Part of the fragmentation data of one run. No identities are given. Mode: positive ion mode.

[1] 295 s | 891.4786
strong (>30%): 227.1031 230.1138 296.1973 326.1714 331.1615 475.2224 583.3242 626.3508 707.4092 725.4193 726.4224
medium (5-30%): 169.1340 197.1292 199.1080 249.1268 298.1767 327.1736 342.1815 395.2657 397.2456 427.2691 430.2296 455.2649 472.2915 476.2258 496.3139 527.2829 555.3298 584.3265 608.3412 627.3541 682.3918 697.4240 708.4060 727.4253 809.4199

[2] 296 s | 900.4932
strong (>30%): 197.1283 227.1026 230.1143 296.1973 326.1711 331.1621 395.2651 475.2227 583.3239 626.3497 707.4089 714.8809 715.3791 715.8851 725.4185 726.4216
medium (5-30%): 169.1324 199.1077 200.1388 228.1350 249.1267 297.1985 298.1754 342.1828 397.2457 455.2644 472.2936 476.2233 496.3151 527.2839 584.3304 608.3383 627.3550 638.3487 708.4078 737.8941

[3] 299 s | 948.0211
strong (>30%): 227.1029 326.1721 475.2218 583.3243 838.5023 839.5051
medium (5-30%): 101.0701 197.1297 199.1093 230.1171 249.1259 296.1977 297.1967 298.1775 325.1885 327.1737 342.1800 395.2660 397.2440 411.2209 426.2338 444.2471 455.2652 476.2267 525.3052 543.3209 584.3299 721.4252 739.4338 740.4412 809.4208 820.4899 821.4906 840.5099 850.4622 908.4837

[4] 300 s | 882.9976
strong (>30%): 199.1071 227.1020 230.1135 296.1982 326.1712 331.1626 395.2663 457.2650 583.3246 584.3288 626.3489 707.4061 725.4184 726.4222
medium (5-30%): 197.1283 201.1239 217.1342 231.1712 244.1663 245.1278 297.1985 298.1794 300.1937 340.1635 342.1845 397.2472 455.2611 458.2717 496.3141 527.2793 585.3300 638.3539 708.4060 762.0802 762.4152 809.4166

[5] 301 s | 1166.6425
strong (>30%): 201.1250 296.1962 300.1939 491.2191 583.3258 638.3481 828.4637 828.9659 897.1838 988.5233 1032.6105 1073.5354
medium (5-30%): 136.0744 173.1273 227.1035 265.1248 326.1710 340.1655 409.2479 425.2512 453.2447 455.2645 463.2534 492.2161 537.3045 584.3201 620.3377 639.3467 829.4650 896.5103 896.8498 933.5387 988.0251 989.0249 1074.5483 1166.6421

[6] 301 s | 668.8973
strong (>30%): 622.0310
medium (5-30%): 86.0971 129.1043 136.0779 171.1464 183.1483 197.1326 199.1084 199.1416 200.1391 201.1209 211.1442 227.1016 230.1098 245.1243 296.1990 326.1732 342.1789 453.2692 455.2630 457.2595 537.2926 540.0168 583.3242 584.3329 623.0391 624.0438
weak (<5%): 70.0637 87.0557 120.0835 131.1157 195.1129 235.1458 327.1731 337.1732 390.2120

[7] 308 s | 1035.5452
strong (>30%): 120.0799 323.1724 392.1949 410.2030 491.2588 640.3693 761.7420 762.0799 762.4141
medium (5-30%): 70.0659 136.0751 173.1288 197.1254 201.1248 226.1207 231.1706 245.1283 251.1509 295.1387 296.1945 300.1918 340.1596 393.1945 395.2336 453.2484 455.2575 473.2719 526.2756 583.3242 635.8580 636.3571 638.3488 641.3696 762.7460 1032.6051 1033.6053

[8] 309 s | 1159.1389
strong (>30%): 227.1029 326.1713 475.2231 583.3239 1057.5394 1058.5422
medium (5-30%): 199.1088 249.1276 327.1737 342.1826 455.2665 476.2254 477.2219 584.3271 603.2823 638.3507 809.4194 865.4778 866.4802 908.4871 1032.6105 1033.6108 1059.5431 1156.6096
weak (<5%): 298.1769 308.1975 409.2449 472.2916 537.3021 585.2717 639.3548 682.3939 764.4289 909.4918 933.5438 1060.5396

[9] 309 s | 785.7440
strong (>30%): 200.1404 709.7001 710.0335 710.3697
medium (5-30%): 86.0971 136.0753 141.1012 155.1185 183.1121 183.1486 197.1286 201.1431 211.1454 227.1038 228.1342 308.1973 312.1937 475.2215 548.2457 620.3404 638.3512 710.7026 711.0398 711.3737
weak (<5%): 126.0527 184.0735 230.1151 325.1868 368.2107 409.2495 455.2656 537.3060 548.7470 627.3300 677.3565 677.6852

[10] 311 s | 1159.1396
strong (>30%): 227.1026 326.1712 475.2218 583.3247 1057.5386 1058.5413
medium (5-30%): 199.1083 249.1271 327.1739 342.1811 455.2674 472.2919 476.2248 477.2224 584.3278 603.2805 638.3523 809.4211 865.4781 908.4914 1032.6101 1033.6150 1059.5380
weak (<5%): 228.1056 308.1971 409.2439 537.3046 555.3281 585.2704 639.3527 682.3920 764.4318 866.4793 909.4913 933.5411 1156.6063

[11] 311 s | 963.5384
strong (>30%): 86.0972 101.0712 120.0796 136.0749 169.1325 183.1492 197.1267 211.1450 217.1333 227.1025 231.1710 235.1451 245.1269 249.1281 258.1101 296.1960 299.2092 326.1692 342.1774 392.1945 441.3053 455.2664 475.2232 583.3238 584.3275 615.8717 640.3683 730.9540 872.4561 928.5024 928.9948
medium (5-30%): 263.1360 308.1942 638.3548 797.4146 798.4161

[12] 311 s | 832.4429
strong (>30%): 227.1026 381.2133 409.2094 475.2214 508.2766 583.3240 607.3467
medium (5-30%): 150.0564 169.1329 197.1284 199.1077 217.1334 245.1276 249.1264 268.2017 292.1288 296.1957 310.1393 311.1433 326.1717 342.1805 382.2167 410.2115 455.2653 472.2908 476.2239 480.2810 481.2819 486.2707 509.2777 555.3266 584.3265 608.3510 682.3914 809.4209 810.4201

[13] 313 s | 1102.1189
strong (>30%): 227.1023 326.1708 475.2216 583.3241 1057.5383
medium (5-30%): 249.1283 327.1768 342.1791 455.2645 476.2240 477.2238 584.3256 603.2791 751.4393 908.4839 1046.6223 1047.6351 1058.5443 1059.5405
weak (<5%): 199.1083 211.1449 298.1771 355.1614 454.2315 472.2946 486.2718 555.3326 585.3291 604.2843 638.3524 650.3898 682.3970 752.4426 809.4196 947.5639 1027.5930

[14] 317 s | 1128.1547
strong (>30%): 233.1651 261.1608 374.2438 441.3085 794.4099 1128.1550
medium (5-30%): 120.0799 197.1309 211.1458 231.1719 258.1093 262.1636 277.1579 292.1315 324.2260 375.2514 405.2126 421.1721 509.3142 510.3197 534.2557 537.3062 637.3695 640.3648 665.3649 666.3660 730.9531 731.4528 766.4044 795.4130 941.0376 1013.0687 1069.1249 1069.6130 1094.6725 1103.6155

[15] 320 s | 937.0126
strong (>30%): 143.1170 171.1118 231.1711 233.1274 261.1224 613.8069 649.3212 649.8195
medium (5-30%): 70.0652 86.0971 136.0748 144.1221 169.1325 183.1506 197.1285 211.1458 234.1285 268.1669 292.1316 421.1743 441.3069 444.7056 493.2363 519.2646 614.3020 650.3245 698.8533 722.8513 723.3507 734.3755 779.4001 779.8992 808.4146 864.4508 894.2394 921.5345

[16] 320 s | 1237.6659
strong (>30%): 227.1024 261.1239 326.1717 421.1723 441.3083 475.2231 583.3250 584.3276 613.8054 638.3511 649.3189 649.8220 722.8524 730.9509 731.4529 734.3755 734.8734 779.3969 807.9084 808.4105 864.4526 864.9511 865.4562 920.9945 921.4924 1057.5359 1131.0775 1131.5759 1132.0762 1151.6951 1152.7009
medium (5-30%): 143.1180 197.1287 231.1713 245.1139 1094.6719

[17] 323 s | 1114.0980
strong (>30%): 227.1028 326.1713 475.2238 583.3231 728.3924 1032.6113 1057.5366
medium (5-30%): 150.0580 197.1301 199.1077 217.1337 249.1306 296.1968 337.2258 340.1663 342.1822 365.2175 409.2460 427.2701 453.2426 455.2646 476.2233 584.3256 611.3102 629.3233 638.3492 639.3552 710.3810 729.3976 864.4568 891.4581 908.4819 977.5834 1033.6169 1058.5344 1059.5363

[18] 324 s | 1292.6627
strong (>30%): 640.3670 641.3687
medium (5-30%): 185.0918 217.1349 226.1549 233.0960 245.1296 261.0927 323.1714 328.1641 346.1781 358.1441 392.1940 395.2291 410.2030 475.2216 491.2614 505.2112 509.2724 526.2717 543.3159 642.3722 714.3823 787.4363 837.9006 838.4007 890.4217 893.4254 954.4510 958.5013 997.9654 998.4653 998.9671 1055.0051 1218.5918 1219.5902

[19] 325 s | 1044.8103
strong (>30%): 227.1036 326.1697 383.2289 411.2242 475.2235 476.2273 574.2866 583.3232 584.3273 638.3535 1032.6116
medium (5-30%): 150.0599 197.1294 199.1074 217.1358 245.1277 249.1258 296.2007 298.1766 312.1605 340.1644 342.1840 384.2316 412.2279 453.2433 455.2659 456.2690 472.2882 537.3018 555.3283 575.2867 639.3548 809.4175 908.4836 933.5447 1033.6084

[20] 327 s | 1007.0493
strong (>30%): 227.1024 300.1930 326.1712 340.1617 453.2460 475.2217 583.3238 584.3281 638.3503
medium (5-30%): 150.0585 197.1300 199.1071 201.1243 226.1185 249.1267 296.1967 342.1805 365.2194 455.2650 463.2552 472.2916 476.2251 537.3030 609.3397 620.3411 639.3538 682.3907 707.3756 809.4167 834.4723 908.4849 933.5391 934.5499 968.0204 968.5262 969.0272

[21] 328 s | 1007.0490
strong (>30%): 201.1239 227.1030 300.1924 326.1711 340.1619 475.2227 583.3235 638.3527
medium (5-30%): 150.0585 197.1274 199.1087 226.1187 249.1265 296.1963 298.1756 342.1824 365.2203 409.2449 453.2461 455.2641 463.2564 472.2932 476.2244 537.3039 584.3266 609.3402 639.3566 707.3778 809.4170 834.4687 908.4857 909.4901 933.5393 968.0240 968.5209 969.0227

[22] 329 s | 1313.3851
strong (>30%): 475.2224 583.3232 1057.5398
medium (5-30%): 227.1030 249.1280 296.1978 308.1968 326.1712 340.1612 342.1810 395.2641 409.2450 453.2454 455.2643 472.2902 476.2254 477.2238 537.3040 555.3302 584.3287 603.2818 609.3423 620.3425 638.3512 639.3522 908.4879 924.5072 925.0092 925.5095 933.5393 984.5568 985.5571 1032.6111 1033.6168 1058.5430 1059.5453

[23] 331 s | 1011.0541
strong (>30%): 201.1238 227.1045 300.1919 326.1718 340.1645 453.2465 455.2642 475.2209 583.3204 584.3253
medium (5-30%): 70.0658 169.1357 173.1296 197.1278 199.1092 226.1183 245.1320 249.1290 296.1996 337.2266 342.1801 365.2189 409.2466 457.2673 463.2627 476.2260 537.3003 638.3472 639.3554 682.3936 707.3774 809.4222 834.4699 864.4538 908.4927 934.5433

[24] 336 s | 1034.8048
strong (>30%): 227.1046 326.1728 383.2271 411.2242 475.2204 574.2871 583.3267
medium (5-30%): 70.0664 120.0798 136.0747 197.1309 199.1095 217.1331 245.1277 249.1276 296.1994 312.1588 340.1623 342.1798 365.2173 384.2325 412.2273 453.2438 454.2495 455.2717 472.2861 476.2185 575.2921 584.3245 609.3417 638.3527 809.4221 810.4301 908.4844 909.5117 1032.6006

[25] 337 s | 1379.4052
strong (>30%): 227.1040 411.2244 475.2218 476.2262 574.2855 583.3243 1057.5378
medium (5-30%): 217.1351 249.1265 326.1720 327.1748 340.1619 342.1819 365.2222 383.2306 408.1914 412.2231 453.2469 455.2635 575.2917 576.2886 584.3278 603.2822 609.3419 638.3524 682.3993 818.4112 819.4146 864.4561 865.4609 908.4839 1032.6121 1033.6099 1058.5403 1059.5430 1228.6755

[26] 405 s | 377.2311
strong (>30%): 377.2331
medium (5-30%): 293.1372
weak (<5%): 333.1604

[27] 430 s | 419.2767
strong (>30%): 419.2760
medium (5-30%): 120.0808
weak (<5%): 166.0882 245.1192 416.2760 417.2606

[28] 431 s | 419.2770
strong (>30%): 419.2788
medium (5-30%): 120.0814 417.2628

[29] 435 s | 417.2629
strong (>30%): 417.2634
medium (5-30%): 337.1974

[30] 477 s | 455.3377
strong (>30%): 121.0652 261.2220
medium (5-30%): 89.0611 93.0709 122.0665 133.0865 135.0823 147.0811 165.0925 166.0929 177.1140 209.1207 262.2235 305.2496 315.1792 389.2684
weak (<5%): 85.1034 149.0952 306.2535

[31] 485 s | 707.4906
strong (>30%): 707.4918
weak (<5%): 133.0874 209.1172 291.2327 606.5557

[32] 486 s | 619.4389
strong (>30%): 477.9889 540.0056 558.0164 619.4384
medium (5-30%): 331.9547 351.9597 393.9701 413.9775 415.9717 455.9869 457.9835 475.9936 541.0078
weak (<5%): 125.9906 269.9378 289.9420 290.9268 291.9364 311.9477 329.9582 333.9527 349.9620 352.9447 353.9562 371.9716 373.9651 395.9626 433.9818 478.9853 494.0046 496.0023 559.0212 602.0263

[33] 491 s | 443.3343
strong (>30%): 443.3352
weak (<5%): 121.0647

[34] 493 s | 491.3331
strong (>30%): 491.3331
weak (<5%): 215.0909 405.1906 488.3687

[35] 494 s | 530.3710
strong (>30%): 85.1021 121.0643 133.0870 165.0907 209.1171 275.2343 319.2632 339.2231 359.2076

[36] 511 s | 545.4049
strong (>30%): 545.4025
weak (<5%): 133.0880

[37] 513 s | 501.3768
strong (>30%): 501.3780
medium (5-30%): 501.3003

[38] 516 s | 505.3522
strong (>30%): 505.3503
weak (<5%): 199.0960

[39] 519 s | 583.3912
strong (>30%): 583.3901
medium (5-30%): 558.0097

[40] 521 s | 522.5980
strong (>30%): 522.5984
medium (5-30%): 522.5359

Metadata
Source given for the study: food metagenome
MS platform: maXis
Sample: setting: solid material, frozen; material: Cheese_cow_semi_hard_or_soft; method: C18 reverse phase UHPLC, ESI positive, Bruker maXis impact HD; extract: ethanol-water (19:1)
Study: GFOP - Food - Beverage - Data set 1
